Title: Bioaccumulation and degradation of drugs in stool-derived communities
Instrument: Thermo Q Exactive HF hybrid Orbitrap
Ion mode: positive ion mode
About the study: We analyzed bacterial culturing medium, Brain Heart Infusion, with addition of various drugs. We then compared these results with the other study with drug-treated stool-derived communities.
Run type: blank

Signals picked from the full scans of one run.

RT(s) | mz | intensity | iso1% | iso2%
195 | 300.9208 | 6.9e4 | - | -
195 | 185.1176 | 5.8e4 | - | -
195 | 160.9694 | 4.3e4 | - | -
195 | 170.1176 | 4.3e4 | - | -
195 | 84.9601 | 3.4e5 | - | -
195 | 214.0741 | 1.5e5 | - | -
195 | 213.2143 | 8.9e4 | - | -
195 | 214.9705 | 8.0e4 | - | -
195 | 72.9377 | 5.9e4 | - | -
195 | 129.9800 | 4.6e4 | - | -
195 | 178.1227 | 3.9e4 | - | -
195 | 181.9931 | 3.6e4 | - | -
195 | 113.0963 | 3.1e4 | - | -
196 | 143.9969 | 3.4e5 | - | -
196 | 233.1121 | 2.6e5 | - | -
196 | 323.8881 | 9.3e4 | - | -
196 | 218.9843 | 6.9e4 | - | -
196 | 146.1176 | 6.8e4 | - | -
196 | 366.8649 | 5.7e4 | - | -
196 | 223.1693 | 5.1e4 | - | -
196 | 388.8440 | 5.0e4 | - | -
196 | 394.8311 | 4.1e4 | - | -
196 | 376.8207 | 3.7e4 | - | -
196 | 185.0234 | 1.9e5 | - | -
196 | 169.0860 | 8.8e4 | - | -
196 | 216.1596 | 6.8e4 | - | -
196 | 158.1177 | 6.7e4 | - | -
196 | 168.0163 | 5.9e4 | - | -
196 | 126.9898 | 5.9e4 | - | -
196 | 758.2215 | 5.8e4 | - | -
196 | 157.0861 | 5.6e4 | - | -
196 | 171.9930 | 5.3e4 | - | -
196 | 332.1494 | 5.1e4 | - | -
196 | 245.0957 | 5.0e4 | - | -
196 | 166.0864 | 4.6e4 | - | -
196 | 231.1590 | 4.5e4 | - | -
196 | 210.1489 | 4.5e4 | - | -
196 | 143.9592 | 4.4e4 | - | -
196 | 104.1073 | 3.9e4 | - | -
196 | 269.2110 | 3.7e4 | - | -
196 | 102.9707 | 3.4e4 | - | -
196 | 159.0652 | 2.8e4 | - | -
197 | 187.0966 | 6.0e4 | - | -
197 | 142.9480 | 4.4e4 | - | -
197 | 339.0687 | 4.3e4 | - | -
197 | 194.1469 | 4.2e4 | - | -
197 | 252.1228 | 3.5e4 | - | -
197 | 458.8734 | 6.7e4 | - | -
197 | 111.0443 | 3.9e4 | - | -
198 | 214.1498 | 1.5e5 | - | -
198 | 127.0755 | 7.9e4 | - | -
198 | 172.0968 | 4.7e4 | - | -
198 | 235.1372 | 3.7e4 | - | -
198 | 98.5124 | 1.8e5 | - | -
198 | 252.0454 | 8.5e4 | - | -
198 | 173.1173 | 6.2e4 | - | -
198 | 137.0001 | 5.3e4 | - | -
198 | 155.0703 | 4.6e4 | - | -
198 | 97.9917 | 4.3e4 | - | -
198 | 182.9398 | 4.2e4 | - | -
198 | 271.2267 | 3.5e4 | - | -
198 | 163.1407 | 6.5e4 | - | -
198 | 199.9880 | 5.5e4 | - | -
198 | 192.9764 | 4.6e4 | - | -
199 | 131.9744 | 1.3e5 | - | -
199 | 100.9326 | 6.1e4 | - | -
199 | 485.8345 | 6.0e4 | - | -
199 | 351.0995 | 5.0e4 | - | -
199 | 137.0962 | 4.9e4 | - | -
199 | 89.0794 | 3.7e4 | - | -
199 | 268.2121 | 3.7e4 | - | -
199 | 134.0602 | 3.3e4 | - | -
199 | 190.1073 | 4.5e4 | - | -
199 | 197.1674 | 4.3e4 | - | -
199 | 330.9162 | 4.2e4 | - | -
199 | 205.1433 | 3.9e4 | - | -
200 | 99.0444 | 5.9e4 | - | -
200 | 99.5315 | 4.5e4 | - | -
200 | 175.1329 | 3.5e4 | - | -
200 | 214.1455 | 2.1e5 | - | -
200 | 214.0292 | 1.3e5 | - | -
200 | 190.9794 | 7.5e4 | - | -
200 | 197.0009 | 6.8e4 | - | -
200 | 360.1805 | 6.0e4 | - | -
200 | 163.1243 | 5.4e4 | - | -
200 | 684.2030 | 5.3e4 | - | -
200 | 125.1075 | 5.0e4 | - | -
200 | 149.9528 | 4.7e4 | - | -
200 | 133.0860 | 4.2e4 | - | -
200 | 126.1366 | 4.1e4 | - | -
200 | 121.1013 | 3.2e4 | - | -
200 | 241.2162 | 4.8e4 | - | -
201 | 185.1536 | 6.8e4 | - | -
201 | 155.9743 | 4.6e4 | - | -
201 | 266.1600 | 4.4e4 | - | -
201 | 123.0999 | 4.2e4 | - | -
201 | 206.0669 | 3.1e4 | - | -
201 | 214.0801 | 4.0e5 | - | -
201 | 77.0395 | 2.6e5 | - | -
201 | 236.0717 | 2.4e5 | - | -
201 | 124.0970 | 1.9e5 | - | -
201 | 214.0740 | 1.7e5 | - | -
201 | 214.1087 | 1.3e5 | - | -
201 | 142.9965 | 5.8e4 | - | -
201 | 138.0551 | 4.9e4 | - | -
201 | 196.2221 | 4.5e4 | - | -
201 | 177.9797 | 4.5e4 | - | -
201 | 232.1137 | 4.2e4 | - | -
201 | 163.0962 | 4.2e4 | - | -
201 | 760.2209 | 3.0e4 | - | -
202 | 212.0998 | 5.7e4 | - | -
202 | 159.1574 | 3.8e4 | - | -
202 | 158.9613 | 1.3e5 | - | -
202 | 198.1767 | 1.1e5 | - | -
202 | 303.9043 | 6.6e4 | - | -
202 | 213.0773 | 5.3e4 | - | -
202 | 368.2646 | 4.0e4 | - | -
202 | 177.1275 | 3.8e4 | - | -
203 | 214.0324 | 2.3e5 | - | -
203 | 128.9509 | 1.3e5 | - | -
203 | 172.1333 | 7.1e4 | - | -
203 | 111.0807 | 6.6e4 | - | -
203 | 103.9561 | 6.0e4 | - | -
203 | 145.9856 | 6.0e4 | - | -
203 | 197.1174 | 5.9e4 | - | -
203 | 111.0444 | 5.3e4 | - | -
203 | 226.0534 | 4.2e4 | - | -
203 | 196.1264 | 4.1e4 | - | -
203 | 132.0657 | 3.6e4 | - | -
203 | 249.9390 | 7.9e4 | - | -
203 | 197.1673 | 5.7e4 | - | -
203 | 133.1013 | 5.5e4 | - | -
203 | 245.0956 | 5.5e4 | - | -
203 | 163.0947 | 5.4e4 | - | -
203 | 184.9896 | 4.6e4 | - | -
203 | 194.1481 | 3.9e4 | - | -
203 | 194.1391 | 3.8e4 | - | -
203 | 388.8028 | 3.5e4 | - | -
203 | 211.9406 | 9.5e4 | - | -
203 | 93.0703 | 7.0e4 | - | -
203 | 121.9664 | 6.0e4 | - | -
203 | 133.0794 | 5.7e4 | - | -
203 | 157.0861 | 5.5e4 | - | -
203 | 246.2427 | 5.0e4 | - | -
203 | 308.2066 | 4.9e4 | - | -
203 | 163.1709 | 4.5e4 | - | -
203 | 125.0599 | 4.5e4 | - | -
203 | 105.0446 | 2.9e4 | - | -
204 | 130.0501 | 5.7e4 | - | -
204 | 211.0617 | 5.6e4 | - | -
204 | 388.8437 | 5.4e4 | - | -
204 | 101.0713 | 4.6e4 | - | -
204 | 156.1020 | 4.5e4 | - | -
204 | 180.1642 | 4.2e4 | - | -
204 | 92.0373 | 4.1e4 | - | -
204 | 145.9538 | 3.8e4 | - | -
204 | 204.1594 | 3.8e4 | - | -
204 | 274.1219 | 6.1e4 | - | -
204 | 101.1158 | 5.6e4 | - | -
204 | 196.1554 | 5.1e4 | - | -
204 | 432.9025 | 4.7e4 | - | -
204 | 154.9670 | 4.0e4 | - | -
205 | 242.9827 | 3.7e5 | - | -
205 | 77.0395 | 2.6e5 | - | -
205 | 332.1494 | 5.3e4 | - | -
205 | 172.0968 | 5.3e4 | - | -
205 | 95.0607 | 5.0e4 | - | -
205 | 227.1277 | 4.6e4 | - | -
205 | 91.0951 | 3.6e4 | - | -
205 | 171.9930 | 5.9e4 | - | -
205 | 385.3509 | 5.5e4 | - | -
205 | 218.1389 | 5.3e4 | - | -
205 | 108.0811 | 5.2e4 | - | -
205 | 304.2482 | 1.0e5 | - | -
205 | 130.9666 | 6.5e4 | - | -
205 | 88.0220 | 5.4e4 | - | -
205 | 532.8273 | 4.2e4 | - | -
205 | 217.0981 | 4.1e4 | - | -
205 | 351.0995 | 3.4e4 | - | -
206 | 433.8193 | 3.5e4 | - | -
206 | 288.8911 | 4.8e4 | - | -
206 | 215.1641 | 4.7e4 | - | -
206 | 407.8477 | 4.7e4 | - | -
206 | 295.2114 | 4.5e4 | - | -
206 | 136.1122 | 4.3e4 | - | -
207 | 129.0660 | 4.7e4 | - | -
207 | 225.1847 | 3.9e4 | - | -
207 | 160.9728 | 3.6e4 | - | -
207 | 151.0755 | 3.6e4 | - | -
207 | 214.0739 | 1.4e5 | - | -
207 | 196.1800 | 9.6e4 | - | -
207 | 158.0813 | 6.3e4 | - | -
207 | 228.1052 | 5.4e4 | - | -
207 | 223.1692 | 5.0e4 | - | -
207 | 610.1842 | 4.4e4 | - | -
207 | 69.0453 | 3.5e4 | - | -
207 | 134.0733 | 3.0e4 | - | -
208 | 256.1544 | 5.8e4 | - | -
208 | 266.1964 | 5.7e4 | - | -
208 | 196.1554 | 5.3e4 | - | -
